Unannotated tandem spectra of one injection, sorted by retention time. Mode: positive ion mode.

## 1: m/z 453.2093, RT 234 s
m/z (Th)|Relative intensity
451.2674|100.0
453.2099|87.1
335.1838|11.3
433.2600|10.3
393.2337|6.6
309.1652|6.0
209.0765|5.5
195.1431|5.0
251.1289|4.7
151.0767|4.6
435.2684|4.6
126.1052|4.4
333.2349|4.0
432.2649|4.0

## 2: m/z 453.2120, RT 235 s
m/z (Th)|Relative intensity
451.2649|100.0
453.2083|42.0
309.1662|13.1
335.1800|10.8
251.1225|9.0
433.2585|7.8
393.2334|5.2
450.2513|4.7
293.1715|4.6
209.0996|4.0
377.1898|4.0

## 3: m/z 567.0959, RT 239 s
m/z (Th)|Relative intensity
133.0848|100.0
565.3654|81.9
177.1116|60.9
146.0927|55.2
565.3042|53.5
89.0619|42.5
155.0985|36.5
221.1436|30.4
564.3185|28.8
166.0866|26.4
124.0808|25.8
564.2855|23.4
80.0536|20.4
265.1603|18.7
95.0423|18.4
87.0440|16.7
235.1302|16.1
321.1654|15.7

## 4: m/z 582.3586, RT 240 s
m/z (Th)|Relative intensity
579.3524|100.0
580.3358|27.3
89.0591|22.0
133.0827|21.6
177.1121|20.4
210.1157|13.9
144.0862|10.9
563.3494|10.5
437.2620|9.6
317.1502|8.9
243.1506|8.2
166.0908|7.9
173.0638|7.7
267.1568|7.7
429.2183|7.7
173.0938|7.5
463.2725|7.5
97.1067|7.3

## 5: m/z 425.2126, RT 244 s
m/z (Th)|Relative intensity
425.2153|100.0
423.1978|21.3
423.2326|17.7
135.1193|12.9
189.0939|9.2
257.1065|8.4
393.2883|8.4
123.0743|8.0
163.0753|8.0
345.1664|7.8
119.0897|7.4
149.0264|7.4
365.1889|7.4
132.0869|7.2
79.0492|6.8
89.0559|6.8
99.0417|6.8
359.7018|6.8

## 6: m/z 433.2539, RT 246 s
m/z (Th)|Relative intensity
433.2513|100.0
431.2367|53.5
227.1285|19.2
227.0565|11.4
231.1286|11.2
183.1027|10.7
225.1120|10.1
418.2619|10.1
269.1729|9.9
236.1274|9.6
308.1333|9.6
291.6795|9.4
153.0915|8.8
226.1736|8.6
327.1589|8.6
334.1019|8.6
373.1963|8.6
377.2476|8.6

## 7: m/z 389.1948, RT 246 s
m/z (Th)|Relative intensity
389.1920|100.0
175.0726|20.4
291.1429|16.5
109.0604|14.2
213.0852|11.8
327.1953|10.3
149.1720|8.8
141.0886|8.4
343.1762|8.4
145.0711|8.1
163.0957|8.1
125.0905|7.6
373.2080|7.6
345.1704|7.4
213.1257|7.1
295.1891|7.1
387.2733|7.1
99.0424|6.9

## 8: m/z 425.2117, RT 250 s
m/z (Th)|Relative intensity
425.2126|100.0
423.2369|33.9
423.1964|17.2
149.0985|16.2
200.1135|14.6
423.2981|12.5
95.0521|11.3
237.1148|10.9
151.0708|10.3
297.2141|8.5
225.1141|7.7
239.1154|7.7
167.1079|7.5
293.2136|7.5
154.1215|7.3
221.1516|7.3
268.2098|7.3
111.0554|7.1

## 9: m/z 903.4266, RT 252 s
m/z (Th)|Relative intensity
471.1886|100.0
472.1929|18.3
245.0692|10.5
903.4300|9.3
227.0548|9.2
473.1972|8.6
301.0945|7.6
455.2134|6.8
302.0972|6.1
319.1051|5.8
283.0842|4.9
467.2292|4.8
491.2665|4.6
477.2077|4.5
227.1317|4.3
209.0491|4.1

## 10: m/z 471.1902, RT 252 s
m/z (Th)|Relative intensity
471.1914|100.0
227.0587|29.4
301.0989|18.3
263.0769|12.7
227.1276|11.3
213.1142|10.1
283.0860|9.2
437.2815|7.5
221.1332|7.3
189.0956|7.0
149.0955|6.8
280.1831|6.8
468.2556|6.8
303.1344|6.6
171.1053|6.4
264.1911|6.4
153.0882|6.3
95.0798|5.9

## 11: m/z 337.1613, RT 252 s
m/z (Th)|Relative intensity
337.1632|100.0
335.2179|34.9
335.1832|21.9
211.0947|17.9
221.1551|11.0
125.0987|10.6
296.1473|8.6
225.1363|7.1
177.0907|6.8
158.0870|6.2
279.1865|6.2
305.1673|6.2
216.0919|5.9
222.1541|5.9
335.0439|5.9
320.0935|5.7
103.0556|5.5
131.1030|5.5

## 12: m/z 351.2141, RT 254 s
m/z (Th)|Relative intensity
351.2152|100.0
349.1984|23.4
207.0673|8.8
137.0514|8.3
333.2169|8.1
123.0771|7.9
168.0703|7.9
269.1901|6.3
277.1255|6.0
288.2126|6.0
205.1166|5.8
108.0848|5.4
318.9810|5.4
235.0904|5.2
97.0672|5.0
121.1002|5.0
139.1107|5.0
150.1320|5.0

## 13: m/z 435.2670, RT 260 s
m/z (Th)|Relative intensity
435.2712|100.0
433.2547|23.9
417.2610|5.1
93.0715|3.7
207.0953|3.7
246.1467|3.6
319.1920|3.4
211.0593|3.4
277.1445|3.1
402.2534|2.8
277.1822|2.8
318.1755|2.6
321.1042|2.6
376.2139|2.6
381.1933|2.6
319.1620|2.5
227.1324|2.4
397.2827|2.4

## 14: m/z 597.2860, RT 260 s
m/z (Th)|Relative intensity
595.3418|100.0
597.2852|92.4
594.3401|33.2
595.2879|32.6
595.2527|23.6
577.2750|18.9
175.1101|15.3
576.3668|15.3
395.1098|14.0
395.2103|13.6
197.1360|13.3
476.2696|13.3
564.3575|13.3
183.0450|13.0
200.1611|13.0
333.2077|13.0
364.2227|12.6
75.0453|12.3

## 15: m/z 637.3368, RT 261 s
m/z (Th)|Relative intensity
635.3697|100.0
351.2026|19.8
634.3230|19.2
109.0614|16.7
119.0833|15.8
335.2326|15.8
229.1561|15.5
429.2400|15.5
314.1963|14.6
97.0992|14.2
349.2009|13.6
161.0987|13.3
435.2727|12.7
453.2064|12.7
619.3795|12.7
393.2230|12.1
203.1541|11.5
292.1618|11.5

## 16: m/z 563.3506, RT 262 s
m/z (Th)|Relative intensity
563.3515|100.0
561.3372|65.3
365.1997|14.2
561.2596|13.5
527.3170|11.2
261.1425|9.6
528.3251|9.0
253.1729|8.5
133.0852|7.9
255.1367|7.9
309.1690|7.1
351.1725|6.8
403.2390|6.8
109.0596|6.6
446.2886|6.6
227.1633|6.5
507.2970|6.5
518.2884|6.3

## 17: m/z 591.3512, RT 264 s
m/z (Th)|Relative intensity
589.3004|100.0
589.3420|91.1
555.3123|81.2
141.0880|80.2
387.2398|76.2
227.1294|70.3
245.1342|70.3
89.0579|68.3
125.0948|68.3
171.0969|60.4
398.6997|56.4
189.1216|49.5
331.1848|49.5
235.1400|47.5
417.2273|44.6
415.2254|42.5
346.1829|41.6
388.2169|41.6

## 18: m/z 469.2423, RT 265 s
m/z (Th)|Relative intensity
467.2558|100.0
139.0775|61.1
93.0694|60.0
123.0467|54.4
127.1105|48.9
179.0337|41.1
123.0769|40.0
467.3609|38.9
133.0997|37.8
283.2001|37.8
304.1152|37.8
125.0951|36.7
466.2568|36.7
243.0885|35.6
223.1058|34.4
253.1415|34.4
251.1935|33.3
199.1249|32.2

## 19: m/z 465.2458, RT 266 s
m/z (Th)|Relative intensity
465.2470|100.0
463.2259|20.2
463.2637|18.3
429.2490|9.0
463.1273|8.3
462.3225|7.5
245.1330|7.3
449.2497|6.8
234.1273|6.6
285.1714|6.5
347.1766|6.5
111.0384|6.2
241.1502|6.2
207.0964|6.1
227.1155|5.8
365.1639|5.5
253.0963|5.4
101.0562|5.3

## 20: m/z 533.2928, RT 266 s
m/z (Th)|Relative intensity
531.2958|100.0
531.3439|45.2
419.2339|35.5
245.1338|31.8
275.1656|23.4
333.1499|21.8
530.3026|21.8
277.1414|21.4
327.1833|21.4
355.2055|20.2
187.1431|19.8
401.2151|18.9
515.3063|18.5
231.1267|17.7
309.1707|17.3
417.2467|17.3
387.2053|16.9
455.3121|16.9

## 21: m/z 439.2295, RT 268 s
m/z (Th)|Relative intensity
439.2299|100.0
437.2761|16.2
437.2490|14.7
436.2770|11.8
294.1165|7.7
423.1263|7.7
437.2054|6.5
312.1214|6.2
289.1079|5.0
407.2505|4.3
211.0995|3.9
261.1196|3.9
125.0982|3.6
403.2968|3.6
295.1163|3.5
303.1933|3.5
153.0907|3.4
175.1374|3.4

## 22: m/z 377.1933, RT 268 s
m/z (Th)|Relative intensity
377.1945|100.0
375.2087|20.8
375.1726|14.0
282.1796|13.7
196.1319|11.8
250.1863|11.8
118.0763|11.5
167.0966|11.5
196.0841|11.5
295.1399|11.5
189.0737|11.2
262.1547|10.9
165.1140|10.2
234.0987|10.2
277.1319|9.9
277.2052|9.9
229.0775|9.3
375.2435|9.3

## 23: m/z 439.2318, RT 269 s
m/z (Th)|Relative intensity
439.2304|100.0
139.1104|15.1
423.1294|14.7
437.2539|12.7
436.2700|12.3
294.1207|10.3
437.2144|9.9
144.0801|9.2
312.1330|9.0
264.1605|8.5
425.2322|7.9
387.2818|7.2
333.2470|7.0
247.1328|6.6
259.1196|6.6
347.8566|6.4
421.2233|6.3
81.0665|6.1

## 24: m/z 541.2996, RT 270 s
m/z (Th)|Relative intensity
541.3028|100.0
539.3243|22.5
387.2380|21.6
125.0934|20.7
539.2915|16.4
145.1034|12.8
137.0953|11.2
117.0892|10.9
257.0471|10.9
183.0971|10.7
133.0845|10.5
525.2971|10.5
89.0570|10.2
238.1505|9.8
173.1185|9.1
239.1239|9.1
163.1092|8.7
217.1415|8.7

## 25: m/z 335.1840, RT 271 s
m/z (Th)|Relative intensity
335.1827|100.0
333.1978|15.6
333.1655|10.1
287.2137|9.0
319.1872|8.8
109.1011|8.2
213.0747|8.2
296.3338|8.2
153.0507|8.0
173.1349|8.0
302.1592|8.0
129.0705|7.4
222.1037|7.4
233.1895|6.9
235.0940|6.9
79.0515|6.6
317.2059|6.6
95.0532|6.4

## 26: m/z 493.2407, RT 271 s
m/z (Th)|Relative intensity
493.2423|100.0
491.2949|18.5
491.2640|15.9
490.3058|8.5
249.1108|5.1
83.0486|4.0
165.0670|4.0
237.1358|4.0
89.0605|3.9
133.0838|3.9
163.1093|3.8
240.1700|3.6
265.1551|3.5
305.1360|3.5
239.0983|3.4
477.2863|3.1
209.0852|3.0
123.0603|2.9

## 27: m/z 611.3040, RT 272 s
m/z (Th)|Relative intensity
611.3038|100.0
609.3204|26.3
609.3610|17.4
423.1960|10.6
608.3547|9.5
101.0576|7.5
608.3880|7.5
609.7026|7.0
247.0877|6.6
213.1092|6.5
591.3422|6.5
209.1654|5.7
593.3204|5.6
373.1580|5.3
277.1447|5.1
226.0780|4.8
609.5983|4.8
461.1768|4.7

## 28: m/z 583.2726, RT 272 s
m/z (Th)|Relative intensity
583.2780|100.0
581.3388|36.1
580.3578|20.1
465.2753|14.0
124.0799|12.1
237.1485|10.6
87.0473|10.2
143.1085|9.7
482.7614|8.9
133.0816|8.6
436.2784|8.6
213.1134|8.4
387.2046|8.0
423.1949|7.8
437.2395|7.8
331.1260|7.6
581.2654|7.6
554.3246|7.3

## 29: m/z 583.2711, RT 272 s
m/z (Th)|Relative intensity
583.2724|100.0
580.3400|30.5
581.2997|28.0
581.3403|26.4
580.0067|14.8
395.1756|13.0
159.1183|10.4
139.0751|9.3
173.0977|8.9
83.0478|7.9
299.1143|7.9
567.3169|7.9
581.2580|7.6
409.1846|7.4
163.1131|7.2
557.9924|7.2
167.1087|7.1
550.8170|6.7

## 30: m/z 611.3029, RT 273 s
m/z (Th)|Relative intensity
611.3080|100.0
609.3235|23.8
608.3393|14.4
608.3013|12.3
423.1988|10.2
608.3736|9.5
135.0787|9.2
609.2780|9.2
600.2908|8.0
349.2015|7.9
227.1202|7.7
391.7004|7.7
409.2286|7.0
359.2022|6.4
609.6841|6.2
146.0909|6.1
391.1796|6.1
481.2179|5.9

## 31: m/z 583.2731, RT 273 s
m/z (Th)|Relative intensity
583.2723|100.0
581.3009|35.9
558.0112|21.3
580.3570|20.5
581.3642|20.5
581.2607|19.1
133.0850|17.2
171.1006|13.5
579.8551|13.3
267.1518|12.3
79.0541|11.7
423.2016|10.7
580.2603|10.0
203.1074|9.8
383.1672|9.8
213.1168|9.4
529.3091|9.4
409.1818|9.2

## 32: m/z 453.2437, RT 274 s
m/z (Th)|Relative intensity
453.2467|100.0
451.2663|23.0
451.3158|9.9
227.1298|9.7
145.1021|4.8
433.2542|4.8
450.3178|4.8
435.2895|4.5
245.1422|4.3
451.2215|4.3
133.0845|3.7
285.0147|3.7
219.0561|3.6
267.1317|3.5
394.1956|3.2
305.1483|3.1
163.1059|3.0
173.1245|2.9

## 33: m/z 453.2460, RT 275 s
m/z (Th)|Relative intensity
453.2458|100.0
451.2620|20.7
451.2245|10.4
141.0884|4.9
237.0815|4.8
391.2358|4.5
319.1732|4.2
122.1055|4.1
229.1220|4.1
321.1432|4.1
433.2587|4.1
227.1281|4.0
275.1774|4.0
357.1541|3.9
263.0757|3.8
123.0420|3.3
425.2238|3.3
88.0728|3.2

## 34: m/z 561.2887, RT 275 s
m/z (Th)|Relative intensity
227.1283|100.0
559.3179|85.9
373.1906|40.9
415.2353|39.9
171.1019|38.9
397.2196|32.5
527.3290|21.9
522.2534|19.9
97.0640|19.0
355.1592|18.0
81.0738|17.4
559.3784|16.7
543.2706|15.8
209.1528|15.4
163.1444|14.8
398.2383|14.8
545.3506|14.5
143.1031|14.1

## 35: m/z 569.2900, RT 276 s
m/z (Th)|Relative intensity
569.2908|100.0
567.3088|13.7
566.3712|11.1
227.1272|11.0
395.2075|10.5
566.3070|7.9
149.0928|7.0
567.2679|6.8
409.1746|5.9
251.1312|5.8
567.3793|5.7
219.0985|5.0
381.1855|5.0
307.1863|4.9
261.1301|4.8
383.2148|4.8
382.1883|4.5
177.0549|4.4

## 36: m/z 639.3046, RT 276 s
m/z (Th)|Relative intensity
639.3011|100.0
637.2822|39.1
637.3330|29.4
636.3769|28.3
133.0840|16.4
149.0963|15.9
452.1980|14.3
437.2199|13.7
319.2276|13.2
636.3216|12.9
89.0583|12.4
153.0891|12.4
279.1840|12.4
397.2394|12.4
171.1026|11.9
465.2505|11.6
109.0650|11.3
209.1160|11.3

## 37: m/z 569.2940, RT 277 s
m/z (Th)|Relative intensity
569.2939|100.0
567.3134|11.6
566.3821|7.0
381.1877|6.2
415.2281|6.1
395.2037|5.3
227.1261|4.7
409.1802|3.6
566.2942|3.1
567.3658|3.1
359.1995|2.8
161.0928|2.8
373.2275|2.7
567.2533|2.6
107.0826|2.4
143.0995|2.4
207.1406|2.4
437.2077|2.4

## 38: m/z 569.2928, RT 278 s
m/z (Th)|Relative intensity
569.2960|100.0
567.3087|17.3
566.3788|9.4
567.2449|9.1
567.3592|7.9
409.1841|6.8
381.1838|5.5
107.0871|4.3
415.2314|4.1
566.4719|4.1
193.0839|4.0
185.1274|3.9
147.0820|3.9
97.1005|3.8
279.1949|3.7
242.1635|3.5
373.0732|3.5
328.3140|3.4

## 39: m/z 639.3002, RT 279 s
m/z (Th)|Relative intensity
639.2961|100.0
637.3763|22.2
637.3201|18.0
89.0651|15.6
549.6046|11.3
133.0859|10.5
351.2130|10.5
636.2999|10.5
397.2190|10.3
620.3249|10.3
397.2540|9.3
267.1128|8.9
125.0981|8.7
636.3834|8.5
215.0904|8.1
410.2321|7.9
453.2232|7.9
619.3104|7.9

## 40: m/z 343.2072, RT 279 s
m/z (Th)|Relative intensity
343.2079|100.0
341.3212|37.5
240.2341|18.6
149.0965|13.3
282.1488|11.4
287.2014|10.9
333.2047|10.4
99.0526|9.3
163.0785|8.8
288.1311|8.5
309.2085|8.5
341.6866|8.5
99.0776|8.2
237.1828|8.0
263.0815|8.0
264.1281|8.0
323.1705|8.0
121.0292|7.7

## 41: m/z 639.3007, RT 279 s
m/z (Th)|Relative intensity
639.2964|100.0
637.3704|23.2
636.3425|13.8
637.3168|13.3
451.1866|11.8
183.1041|11.3
133.0867|10.4
637.2695|9.7
637.4251|8.9
125.1004|8.0
305.1682|7.5
209.1208|7.2
427.2280|7.2
623.3343|7.0
282.1298|6.8
319.2119|6.7
307.1560|6.5
395.2139|6.5

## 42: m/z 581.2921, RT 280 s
m/z (Th)|Relative intensity
579.3524|100.0
581.2887|64.4
578.3557|17.3
363.2171|14.3
437.2503|10.9
135.0792|9.5
465.2545|9.3
521.3177|8.6
125.0975|8.4
345.1801|8.2
524.3316|8.2
229.1296|8.0
267.1578|7.8
372.6534|7.6
503.2967|7.6
503.3234|7.6
111.0798|7.4
275.1277|7.4

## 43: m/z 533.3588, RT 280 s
m/z (Th)|Relative intensity
515.3206|100.0
373.2202|96.3
531.2897|81.6
497.3132|80.3
531.3199|80.3
387.2377|64.4
531.2582|61.4
355.2160|56.4
291.1219|54.0
184.0682|51.5
245.1378|41.7
231.1186|38.0
143.1093|36.2
277.1864|34.3
125.0930|33.7
191.1270|33.7
217.1216|31.9
151.0697|30.1

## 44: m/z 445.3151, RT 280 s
m/z (Th)|Relative intensity
445.3132|100.0
147.0830|14.6
227.1283|14.6
259.1503|13.4
245.1363|12.9
411.1627|12.9
413.2415|12.9
299.1776|12.3
387.2245|12.3
443.2863|11.8
443.2635|10.1
220.1381|9.8
304.1431|9.8
183.0996|9.5
307.1432|9.5
95.0827|9.2
411.2639|9.2
375.1731|9.0

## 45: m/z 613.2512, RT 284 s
m/z (Th)|Relative intensity
610.2898|100.0
613.2513|64.7
611.3402|54.8
425.1504|31.2
227.0560|29.4
227.1323|27.7
245.0664|24.5
443.1522|19.8
209.0466|18.4
275.1715|18.4
263.0808|17.5
611.4042|16.9
133.0848|16.0
299.1545|15.7
477.2523|14.3
597.3420|14.0
609.2788|14.0
394.2180|13.4

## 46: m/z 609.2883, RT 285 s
m/z (Th)|Relative intensity
609.2869|100.0
607.3472|11.4
607.3096|7.3
423.2029|6.1
227.1282|4.8
435.2043|4.1
209.0792|3.5
283.1781|3.4
421.1877|3.3
606.3537|3.3
235.1564|3.1
133.0869|3.0
209.0476|2.6
117.0901|2.4
312.1602|2.4
302.1710|2.3
115.0762|2.3
173.1162|2.3

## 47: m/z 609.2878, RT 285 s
m/z (Th)|Relative intensity
609.2881|100.0
607.3376|9.3
133.0882|6.4
606.3624|6.1
423.1974|5.6
607.2815|5.1
209.0795|4.3
606.3065|4.1
151.0804|3.9
606.4075|3.8
593.3244|3.7
215.1309|3.4
173.1179|3.3
177.1094|3.1
421.1839|2.9
499.2989|2.8
225.1007|2.8
333.1632|2.8

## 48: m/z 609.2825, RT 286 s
m/z (Th)|Relative intensity
609.2845|100.0
607.3107|17.4
133.0845|14.9
89.0580|10.7
607.3969|10.7
607.3752|9.8
388.2422|8.7
173.1200|8.0
423.2009|7.9
606.3724|7.2
487.1916|7.1
606.3503|7.1
171.0990|6.9
195.0611|6.9
146.0934|6.8
124.0786|6.4
453.2618|6.4
227.1215|6.1

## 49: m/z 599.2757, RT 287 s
m/z (Th)|Relative intensity
599.2737|100.0
597.2891|85.0
125.0947|44.7
425.1923|31.4
596.3516|27.8
597.3538|20.2
245.0728|17.6
411.1807|17.6
409.1915|17.1
89.0610|15.8
213.1115|14.3
227.1244|13.8
355.1394|13.3
299.1432|12.8
537.2638|12.5
277.0969|12.0
423.1941|12.0
199.0627|11.7

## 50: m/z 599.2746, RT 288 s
m/z (Th)|Relative intensity
599.2728|100.0
597.2864|55.2
596.3407|28.7
209.0471|25.0
227.0588|21.9
391.2196|21.9
133.0851|21.7
355.1383|21.0
411.1699|17.3
213.1076|17.1
89.0575|16.6
231.0528|15.4
583.3081|14.0
596.2946|13.5
245.0545|12.5
425.1830|12.0
131.0921|11.8
191.1422|11.8

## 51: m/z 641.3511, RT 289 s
m/z (Th)|Relative intensity
641.3494|100.0
639.3336|20.7
638.3835|16.4
133.0881|14.0
453.2506|12.2
115.0760|11.5
89.0569|10.4
265.1487|10.2
137.0900|9.8
227.1265|9.6
143.1075|9.5
609.3849|8.4
531.8429|7.8
638.3142|7.8
279.1540|7.5
167.1047|7.3
637.3199|7.1
153.0497|6.9

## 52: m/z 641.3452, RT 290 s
m/z (Th)|Relative intensity
639.3420|100.0
133.0847|63.3
451.2262|34.9
567.2738|32.2
639.2894|31.4
638.3607|23.5
89.0613|20.8
486.2682|17.0
243.0563|16.3
173.1122|15.9
333.1752|15.9
177.1090|15.5
184.0697|15.1
175.0930|14.8
603.2328|14.8
171.1038|14.4
309.1961|14.4
409.2188|14.4

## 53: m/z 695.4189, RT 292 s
m/z (Th)|Relative intensity
695.4175|100.0
693.3558|17.6
693.3953|16.8
692.3876|12.7
133.0879|8.2
245.1300|6.7
397.1532|6.7
495.2802|6.4
197.1188|6.3
692.4688|6.0
455.1821|5.5
551.2982|5.5
581.3586|5.5
607.9027|5.3
384.0693|5.2
172.1385|5.1
279.0717|5.1
372.2481|5.1

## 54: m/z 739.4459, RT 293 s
m/z (Th)|Relative intensity
739.4471|100.0
133.0854|10.7
736.3939|9.7
737.4241|8.0
736.4719|6.9
737.3204|6.3
737.3802|5.9
719.3875|5.8
241.1705|5.5
125.0954|5.3
184.0773|5.3
686.3735|5.1
245.1317|5.0
359.6832|5.0
439.3313|4.9
145.0986|4.8
277.1610|4.8
317.1768|4.8

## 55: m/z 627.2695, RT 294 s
m/z (Th)|Relative intensity
624.0367|100.0
627.2679|83.9
439.1643|42.3
227.0567|40.3
213.1093|34.4
227.1237|30.9
625.3167|19.2
213.0426|18.8
624.3057|18.1
133.0840|16.8
209.0542|15.0
542.0038|14.5
453.1861|13.6
625.0402|13.0
177.0922|11.4
625.3548|10.9
209.1165|9.9
245.0645|9.6

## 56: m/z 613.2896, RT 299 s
m/z (Th)|Relative intensity
613.2928|100.0
425.1909|34.7
611.3047|31.7
245.0688|19.2
227.0599|18.0
227.1260|15.4
125.0935|14.3
453.1779|11.9
209.0447|8.6
133.0870|8.4
263.0816|8.3
355.2097|8.3
283.0821|7.9
171.1003|6.9
171.1360|6.9
426.1873|6.8
421.2407|6.7
307.1539|5.8

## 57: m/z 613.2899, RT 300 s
m/z (Th)|Relative intensity
613.2882|100.0
611.3060|59.0
425.1926|33.9
227.1273|30.8
423.2019|21.1
426.1862|20.8
301.0970|14.9
133.0884|14.4
227.0557|14.2
453.1829|12.9
597.3394|12.4
263.0786|11.7
245.0647|11.1
471.2226|11.1
610.3442|10.0
209.0480|9.8
281.0865|9.5
181.0520|9.3

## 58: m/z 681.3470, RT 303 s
m/z (Th)|Relative intensity
681.3505|100.0
679.4662|25.2
679.3316|11.5
679.3702|11.3
437.1908|8.8
133.0832|7.6
493.2455|7.1
146.0934|6.9
438.2098|6.9
678.4378|6.9
668.3980|6.8
437.2293|6.6
677.3843|6.6
642.2843|6.3
647.3123|5.7
494.2153|5.6
495.2567|5.5
451.1053|5.4

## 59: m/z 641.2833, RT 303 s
m/z (Th)|Relative intensity
641.2867|100.0
453.1800|34.8
227.1282|33.3
227.0576|26.9
245.0687|25.0
638.3751|12.8
209.0480|12.7
471.1879|11.8
397.1512|11.0
301.0957|8.6
639.3776|8.0
133.0865|7.3
607.3039|6.8
228.1323|6.0
638.3117|5.9
131.0863|5.8
639.3136|5.8
89.0533|5.5

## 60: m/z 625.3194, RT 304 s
m/z (Th)|Relative intensity
622.0287|100.0
625.3200|69.4
623.0320|24.7
540.0051|8.7
437.2147|8.5

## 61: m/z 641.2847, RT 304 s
m/z (Th)|Relative intensity
641.2855|100.0
453.1783|34.9
227.1253|25.8
245.0688|25.8
227.0584|15.0
454.1865|13.3
209.0468|12.6
639.3332|9.8
471.1888|8.4
263.0841|6.3
639.4145|6.3
199.1264|4.9
210.0515|4.7
401.2162|4.6
638.3327|4.6
228.0619|4.4
639.2861|4.4
638.8722|4.0

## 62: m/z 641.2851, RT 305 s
m/z (Th)|Relative intensity
641.2859|100.0
453.1782|34.3
227.1279|21.4
245.0718|14.1
639.3560|13.2
209.0445|12.0
227.0621|11.5
89.0585|11.1
471.1890|10.8
639.4396|9.8
263.0800|8.7
638.3352|8.2
171.0991|7.2
623.3544|6.4
454.1762|6.1
167.1024|5.7
638.3784|5.5
125.0962|5.3

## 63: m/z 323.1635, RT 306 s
m/z (Th)|Relative intensity
323.1670|100.0
176.0831|32.2
209.0470|13.9
147.0815|13.8
321.2039|13.0
161.0579|10.7
107.0500|10.0
245.0689|10.0
304.1972|10.0
151.0726|9.6
177.0804|8.4
215.1109|8.3
308.1375|7.7
227.0574|7.2
157.1020|6.9
175.0660|6.6
281.1216|6.6
134.0699|6.4

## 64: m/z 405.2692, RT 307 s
m/z (Th)|Relative intensity
405.2701|100.0
403.2821|9.8
307.1849|9.2
403.2012|8.8
97.0641|8.4
199.0649|7.0
125.0979|6.8
99.0307|6.5
194.9220|6.3
216.1258|6.3
169.1095|6.1
203.0596|6.1
403.2514|6.1
161.0986|5.9
233.1149|5.9
305.2466|5.7
171.0991|5.3
254.0970|5.1

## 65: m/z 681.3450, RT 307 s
m/z (Th)|Relative intensity
681.3456|100.0
679.4622|87.4
679.3626|19.9
679.3317|13.1
184.0739|9.2
167.0726|7.8
181.0842|7.2
678.3642|7.0
289.1704|6.8
133.0869|6.7
89.0575|6.2
219.1567|5.9
191.1256|5.7
399.2345|5.7
326.2109|5.6
541.2801|5.6
365.1740|5.5
661.3844|5.4

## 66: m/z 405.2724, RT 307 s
m/z (Th)|Relative intensity
405.2729|100.0
403.2536|10.9
295.7251|7.9
172.9361|7.1
403.2127|6.9
245.0528|6.7
368.6911|6.5
241.1352|6.3
403.2884|6.3
243.0576|6.1
322.1735|6.1
361.6927|6.1
213.0391|5.9
131.0805|5.7
233.1654|5.7
249.1545|5.7
299.1877|5.7
354.2065|5.7

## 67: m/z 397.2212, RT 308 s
m/z (Th)|Relative intensity
397.2188|100.0
115.9634|16.5
249.1777|11.3
147.1223|10.7
171.0990|10.4
173.1360|10.0
361.2477|10.0
230.1274|9.7
146.0996|9.4
239.0918|9.4
262.1063|9.4
260.1046|9.1
395.3741|9.1
201.0796|8.7
196.0889|8.4
220.9693|8.4
245.2264|8.1
159.1186|7.8

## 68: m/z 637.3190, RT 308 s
m/z (Th)|Relative intensity
637.3243|100.0
635.4150|60.8
635.3462|51.8
87.0448|20.4
634.3990|18.3
212.0836|16.2
131.0861|16.0
89.0582|15.5
206.1314|15.0
127.1089|13.7
635.2867|13.7
171.0995|12.1
204.1363|10.8
102.0685|10.6
442.3105|10.6
228.1542|10.3
581.3589|10.3
599.2261|10.1

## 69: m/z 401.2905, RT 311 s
m/z (Th)|Relative intensity
401.2880|100.0
399.2702|21.2
139.1108|13.0
343.2199|11.7
190.9539|11.4
189.1075|10.8
209.0456|10.4
252.2055|10.4
286.9729|10.4
92.9440|10.1
158.0960|9.8
182.1015|9.5
260.1404|8.9
353.2625|8.2
157.0657|7.9
125.0912|7.6
233.1943|7.6
292.1483|7.6

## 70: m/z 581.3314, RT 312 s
m/z (Th)|Relative intensity
581.3314|100.0
579.3413|80.0
578.3330|40.0
578.3072|25.5
89.0553|24.3
561.3463|19.1
182.1225|16.9
579.4203|15.1
235.1439|14.1
393.2222|14.1
563.3234|13.5
153.0899|12.3
562.3670|12.3
347.1953|12.0
576.7535|12.0
234.1409|11.7
463.2743|11.7
111.0814|11.1

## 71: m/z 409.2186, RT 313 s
m/z (Th)|Relative intensity
407.2852|100.0
409.2237|78.4
348.2155|10.9
207.0989|9.2
97.0694|8.5
212.0621|8.2
350.1851|8.2
407.1774|8.2
212.9185|7.5
144.0585|7.2
206.1301|7.2
269.9876|7.2
123.0453|7.0
318.1492|7.0
389.2495|7.0
147.1121|6.7
341.2748|6.5
178.9589|6.2

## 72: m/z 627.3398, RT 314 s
m/z (Th)|Relative intensity
624.0391|100.0
625.3146|48.2
609.3393|25.8
625.0364|25.2
439.2364|23.4
627.3338|17.7
227.1302|15.4
133.0845|14.5
181.1219|14.5
209.1191|13.6
149.0951|13.2
89.0582|13.0
440.2429|11.7
453.2631|10.4
624.3431|10.2
624.2992|9.8
123.0771|9.6
401.2231|9.6

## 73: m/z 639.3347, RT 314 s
m/z (Th)|Relative intensity
639.3375|100.0
637.3896|17.6
637.3189|10.4
133.0888|9.7
451.2222|8.1
437.2218|7.7
191.1297|7.1
227.1216|5.8
211.0985|5.1
449.2169|5.1
321.1693|4.5
121.1015|4.3
89.0572|4.2
453.2469|4.0
636.3665|3.9
495.2572|3.8
171.1037|3.6
183.1084|3.6

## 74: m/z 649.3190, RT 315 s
m/z (Th)|Relative intensity
649.3211|100.0
647.3624|26.0
646.3773|22.3
647.3990|22.3
647.7398|11.5
173.1127|11.3
415.2327|10.6
249.1445|10.0
175.0937|9.6
647.2956|9.1
211.0972|8.9
461.1832|8.9
455.2635|8.7
227.1613|8.5
99.0838|8.3
177.1149|8.1
146.0960|7.9
295.1563|7.7
